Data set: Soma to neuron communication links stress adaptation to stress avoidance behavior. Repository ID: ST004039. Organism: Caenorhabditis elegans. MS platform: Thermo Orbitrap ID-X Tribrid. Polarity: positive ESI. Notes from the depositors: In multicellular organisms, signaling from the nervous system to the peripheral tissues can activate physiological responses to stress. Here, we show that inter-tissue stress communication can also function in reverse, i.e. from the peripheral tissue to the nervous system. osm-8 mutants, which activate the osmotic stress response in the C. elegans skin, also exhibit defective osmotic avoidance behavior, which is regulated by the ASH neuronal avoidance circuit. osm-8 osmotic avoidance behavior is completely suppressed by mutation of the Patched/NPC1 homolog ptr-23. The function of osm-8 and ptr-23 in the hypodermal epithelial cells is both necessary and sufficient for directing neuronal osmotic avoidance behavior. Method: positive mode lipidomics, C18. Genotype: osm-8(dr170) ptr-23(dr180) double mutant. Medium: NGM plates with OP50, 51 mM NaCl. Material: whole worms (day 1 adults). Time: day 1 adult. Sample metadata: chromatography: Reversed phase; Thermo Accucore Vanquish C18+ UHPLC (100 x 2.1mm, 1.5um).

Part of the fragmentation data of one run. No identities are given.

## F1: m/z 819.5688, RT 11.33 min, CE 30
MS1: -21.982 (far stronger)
Peak m/z	rel. int.
86.0962	5.0
146.9816	9.1
184.0731	100.0
603.5380	4.2
614.5223	2.5
636.5048	8.2
760.4986	4.2
819.5756	2.3

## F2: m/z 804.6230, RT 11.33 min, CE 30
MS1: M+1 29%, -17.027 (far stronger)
Peak m/z	rel. int.
86.0969	8.1
184.0728	100.0
502.3335	10.0
504.3459	9.3
511.4844	5.9
581.3752	6.7
621.6167	6.8

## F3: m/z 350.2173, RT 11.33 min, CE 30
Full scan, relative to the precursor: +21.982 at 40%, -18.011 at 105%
Peak m/z	rel. int.
63.3397	93.6
74.7146	84.7
94.2485	79.9
97.5290	91.5
233.8332	75.8
288.6461	84.4
319.2765	100.0

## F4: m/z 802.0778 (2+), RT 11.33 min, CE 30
Peak m/z	rel. int.
157.1153	13.0
172.0448	11.5
184.0728	100.0
186.0785	12.6
220.8456	13.4
477.2313	15.9
603.5372	68.8
794.7929	13.0

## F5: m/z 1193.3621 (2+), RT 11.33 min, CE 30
Peak m/z	rel. int.
176.4881	15.5
184.0730	100.0
192.0229	16.1
623.4905	23.8

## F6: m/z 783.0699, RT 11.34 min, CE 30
Peak m/z	rel. int.
86.0964	5.7
146.9823	2.8
184.0732	100.0

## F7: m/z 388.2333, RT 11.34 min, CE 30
Peak m/z	rel. int.
74.5322	62.7
77.6374	72.0
88.1121	100.0
101.6611	73.8
198.6089	70.3
202.8020	62.9
226.5996	70.6

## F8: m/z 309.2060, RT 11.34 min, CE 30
Peak m/z	rel. int.
112.9339	94.6
150.8150	100.0
190.8058	84.6
257.7551	78.3
290.3369	92.4

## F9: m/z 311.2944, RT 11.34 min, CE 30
Peak m/z	rel. int.
50.9177	87.3
109.1022	100.0
189.9218	80.2
302.2205	82.6

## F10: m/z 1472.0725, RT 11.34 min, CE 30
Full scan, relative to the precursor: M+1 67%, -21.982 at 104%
Peak m/z	rel. int.
184.0725	100.0
223.7133	18.2
288.4754	23.5
315.4012	17.4
327.8921	17.5
373.5623	19.1
597.0123	18.3

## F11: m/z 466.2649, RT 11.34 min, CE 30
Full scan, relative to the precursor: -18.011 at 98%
Peak m/z	rel. int.
50.0359	77.5
51.9660	93.7
61.8853	80.9
65.0148	93.1
74.0841	77.5
83.8678	77.8
132.0763	83.7
134.0476	98.8
143.9666	91.4
153.9223	91.6
173.1432	100.0
186.0146	85.0
239.9811	97.0
249.8583	86.8
254.0018	82.5
270.2239	81.4
283.0327	82.7
317.0467	83.1
322.1387	82.4
348.0700	93.6
374.1373	87.8
379.8957	80.5
416.1624	94.2
416.7257	78.5
419.1758	83.6
421.0538	85.6
426.7695	79.1
430.4603	96.8

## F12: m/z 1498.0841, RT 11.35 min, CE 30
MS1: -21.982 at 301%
Peak m/z	rel. int.
184.0732	100.0
185.0771	4.0
213.7898	3.3
216.0467	3.0
294.2339	3.0
746.5714	4.3
747.5729	5.9

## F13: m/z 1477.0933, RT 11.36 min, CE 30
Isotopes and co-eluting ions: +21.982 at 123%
Peak m/z	rel. int.
161.8311	4.4
184.0730	100.0
185.0768	10.4
194.0493	4.0
784.5845	4.2
785.5837	6.2
786.5893	5.2

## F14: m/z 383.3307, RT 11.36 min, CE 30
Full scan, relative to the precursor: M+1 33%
Peak m/z	rel. int.
71.9678	26.6
102.1303	27.0
151.9470	28.4
163.9269	29.7
222.8203	29.4
267.7335	29.6
296.7849	28.3
383.3302	100.0

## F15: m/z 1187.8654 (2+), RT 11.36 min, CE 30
Peak m/z	rel. int.
163.2889	4.6
184.0730	100.0
185.0770	5.2
218.2219	4.4
315.8481	4.4
399.5051	5.0
502.3319	14.0
504.3482	7.6
601.5185	6.2
623.4988	20.2
624.5054	6.8
747.5013	14.9
784.5911	11.1
785.5917	7.1
806.5644	23.3
807.5704	11.7

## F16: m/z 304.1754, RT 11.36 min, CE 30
Peak m/z	rel. int.
61.6629	80.8
72.0089	88.3
85.8633	97.0
145.5776	91.5
267.3206	100.0

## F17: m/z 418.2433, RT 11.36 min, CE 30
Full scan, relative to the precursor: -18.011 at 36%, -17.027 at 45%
Peak m/z	rel. int.
57.7112	84.0
73.9599	63.7
79.6638	75.8
89.3443	74.8
101.1045	77.0
161.0871	100.0
225.3338	76.3

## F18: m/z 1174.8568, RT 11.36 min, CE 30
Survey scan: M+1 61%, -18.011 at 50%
Peak m/z	rel. int.
184.0731	100.0
969.2386	15.7

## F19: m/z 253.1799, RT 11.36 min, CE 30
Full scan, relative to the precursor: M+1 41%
Peak m/z	rel. int.
55.9831	77.7
58.4382	81.0
74.2576	100.0

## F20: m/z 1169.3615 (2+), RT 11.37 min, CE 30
Peak m/z	rel. int.
184.0727	100.0
504.3467	14.9
601.5204	13.1
623.5012	12.2
747.4892	16.9

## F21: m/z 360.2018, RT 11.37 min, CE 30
Peak m/z	rel. int.
50.6633	87.3
51.0394	84.6
61.3224	100.0
330.2936	92.7

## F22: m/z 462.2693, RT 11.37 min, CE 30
Peak m/z	rel. int.
72.6305	94.4
73.0225	91.0
78.1194	91.1
80.4301	100.0

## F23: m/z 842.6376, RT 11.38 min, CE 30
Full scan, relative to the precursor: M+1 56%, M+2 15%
Peak m/z	rel. int.
184.0731	100.0
784.5835	6.4

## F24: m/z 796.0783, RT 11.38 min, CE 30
Peak m/z	rel. int.
86.0963	3.1
184.0733	100.0

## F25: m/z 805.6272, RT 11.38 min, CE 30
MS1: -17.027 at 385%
Peak m/z	rel. int.
86.0963	22.1
95.0851	3.4
146.9815	100.0
184.0731	29.6
185.0771	3.4
192.8087	2.4
351.1410	2.2
467.2534	2.3
562.6705	2.0
601.5184	27.7
623.3724	4.6
623.5004	86.5
747.4902	38.9

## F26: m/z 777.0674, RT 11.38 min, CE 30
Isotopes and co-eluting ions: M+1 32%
Peak m/z	rel. int.
146.9817	23.3
166.0951	4.6
184.0731	100.0
244.1836	5.0
354.3936	4.9
504.3452	10.1
623.5002	9.8
709.4785	6.0
768.5439	6.0

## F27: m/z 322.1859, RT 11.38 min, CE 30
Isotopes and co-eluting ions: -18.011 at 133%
Peak m/z	rel. int.
72.0963	91.0
195.8453	100.0
223.2205	89.6
233.7419	95.7

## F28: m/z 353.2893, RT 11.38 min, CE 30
Peak m/z	rel. int.
66.0767	88.9
106.5059	90.9
153.3177	100.0
173.7558	83.0
247.4577	88.4

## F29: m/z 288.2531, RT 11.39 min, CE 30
Peak m/z	rel. int.
58.5092	40.9
79.8476	41.0
83.7842	40.3
88.0758	45.6
95.9594	45.2
106.0859	100.0

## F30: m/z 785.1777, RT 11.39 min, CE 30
Peak m/z	rel. int.
86.0963	2.7
184.0733	100.0
185.0764	4.6

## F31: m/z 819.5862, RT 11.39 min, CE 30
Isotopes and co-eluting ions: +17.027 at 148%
Peak m/z	rel. int.
86.0965	7.6
125.0009	3.4
146.9812	13.4
184.0731	100.0
408.1894	2.3
455.8225	2.1
614.5179	3.9
635.5041	2.7
636.5018	11.9
637.5046	2.2
760.4999	4.1

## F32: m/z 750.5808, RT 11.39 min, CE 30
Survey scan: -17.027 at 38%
Peak m/z	rel. int.
151.9039	5.1
184.0731	100.0
185.0769	33.3
186.0779	35.6
187.0808	11.3
566.4878	4.5
577.7525	5.1
609.4894	6.5
671.4971	5.0

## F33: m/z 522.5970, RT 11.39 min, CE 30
Peak m/z	rel. int.
56.1631	16.8
66.3217	16.5
95.8281	18.7
119.0582	20.0
481.0404	18.2
522.5931	100.0

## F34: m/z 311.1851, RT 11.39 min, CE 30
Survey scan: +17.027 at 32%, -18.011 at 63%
Peak m/z	rel. int.
52.8686	82.0
56.1738	94.0
58.2042	87.1
80.3414	83.2
99.8129	92.4
115.7202	84.4
135.2789	93.9
196.3598	94.3
216.7920	100.0

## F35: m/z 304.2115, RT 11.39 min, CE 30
Peak m/z	rel. int.
57.5059	92.2
75.7047	96.6
79.9444	93.5
93.7288	94.2
171.9936	96.9
223.9986	100.0

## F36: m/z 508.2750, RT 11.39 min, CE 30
Peak m/z	rel. int.
136.1004	88.3
177.1030	89.6
351.7256	93.1
369.2114	100.0

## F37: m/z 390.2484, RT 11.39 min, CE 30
Peak m/z	rel. int.
92.0780	18.9
123.0795	21.5
149.0230	100.0
167.0350	22.6
333.8151	21.5

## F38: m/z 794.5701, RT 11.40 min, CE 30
Peak m/z	rel. int.
86.0964	7.1
97.9072	7.3
170.0580	23.9
184.0733	100.0
339.2896	25.0
464.3035	6.3
502.3356	10.2
504.3490	7.3
625.5168	32.0

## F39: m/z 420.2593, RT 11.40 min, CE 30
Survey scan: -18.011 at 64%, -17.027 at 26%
Peak m/z	rel. int.
53.0459	100.0
223.7449	96.1
307.2445	94.5
390.3430	93.3

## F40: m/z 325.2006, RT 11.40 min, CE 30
Peak m/z	rel. int.
95.4704	100.0
161.8113	99.4

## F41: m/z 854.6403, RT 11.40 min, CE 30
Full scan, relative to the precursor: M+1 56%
Peak m/z	rel. int.
124.1940	9.1
151.8959	10.8
184.0736	100.0
190.8630	9.3
387.4981	8.5

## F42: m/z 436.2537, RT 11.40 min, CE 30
Peak m/z	rel. int.
109.8418	63.1
126.9571	59.6
149.0233	100.0
209.0662	58.9
334.7296	69.7

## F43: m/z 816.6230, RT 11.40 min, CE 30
Peak m/z	rel. int.
143.8141	17.3
184.0733	100.0
221.8216	17.0
314.8362	22.4
506.9552	19.1

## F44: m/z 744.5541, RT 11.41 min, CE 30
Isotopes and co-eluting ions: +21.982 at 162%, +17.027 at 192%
Peak m/z	rel. int.
107.0848	12.9
144.8553	14.1
150.9124	15.7
170.0568	15.8
175.7858	14.9
184.0733	100.0
272.0742	12.6
281.2166	13.4
289.0104	14.1
575.5012	25.1
655.4541	15.6

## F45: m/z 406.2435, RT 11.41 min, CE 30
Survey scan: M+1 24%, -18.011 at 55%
Peak m/z	rel. int.
62.8061	89.4
101.1822	92.2
105.2308	83.8
337.8719	100.0

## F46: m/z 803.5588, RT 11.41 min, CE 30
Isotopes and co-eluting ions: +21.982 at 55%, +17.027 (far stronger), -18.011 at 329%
Peak m/z	rel. int.
86.0964	21.4
87.0580	15.6
184.0731	100.0
502.3327	42.7
504.3496	28.5
601.5256	19.1
764.4390	18.7

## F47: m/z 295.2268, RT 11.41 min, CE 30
Peak m/z	rel. int.
51.6350	88.0
53.6484	95.4
81.6348	100.0
90.1540	81.2
91.8401	86.8
95.5648	81.2
290.1137	91.7

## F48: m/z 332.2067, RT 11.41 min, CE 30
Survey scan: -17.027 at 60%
Peak m/z	rel. int.
69.5190	91.5
198.0502	80.3
230.8478	95.3
256.2581	100.0
276.6801	91.4

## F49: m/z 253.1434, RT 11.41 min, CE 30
Peak m/z	rel. int.
50.9200	67.3
51.9493	77.2
58.9637	69.2
60.9080	71.4
60.9160	85.3
61.0245	80.6
75.0343	78.7
80.9779	64.5
83.9721	71.7
87.0376	84.7
94.1056	80.1
94.1182	79.9
95.0857	90.8
104.0930	75.6
107.0541	64.2
113.0597	83.0
113.0986	70.5
126.8330	84.2
157.0446	77.3
159.8747	74.6
184.0818	67.4
225.2575	95.9
236.0259	84.1
236.0900	73.3
236.9151	82.8
242.2668	87.2
251.1219	100.0

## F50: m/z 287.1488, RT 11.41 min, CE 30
Peak m/z	rel. int.
54.7289	84.7
71.0898	94.6
72.0656	83.0
101.2991	85.2
120.1062	90.0
166.3190	100.0

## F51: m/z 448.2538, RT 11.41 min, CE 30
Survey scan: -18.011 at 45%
Peak m/z	rel. int.
50.1573	91.5
78.4523	89.0
82.6748	78.4
85.0499	100.0
99.9108	73.8
424.7643	85.5
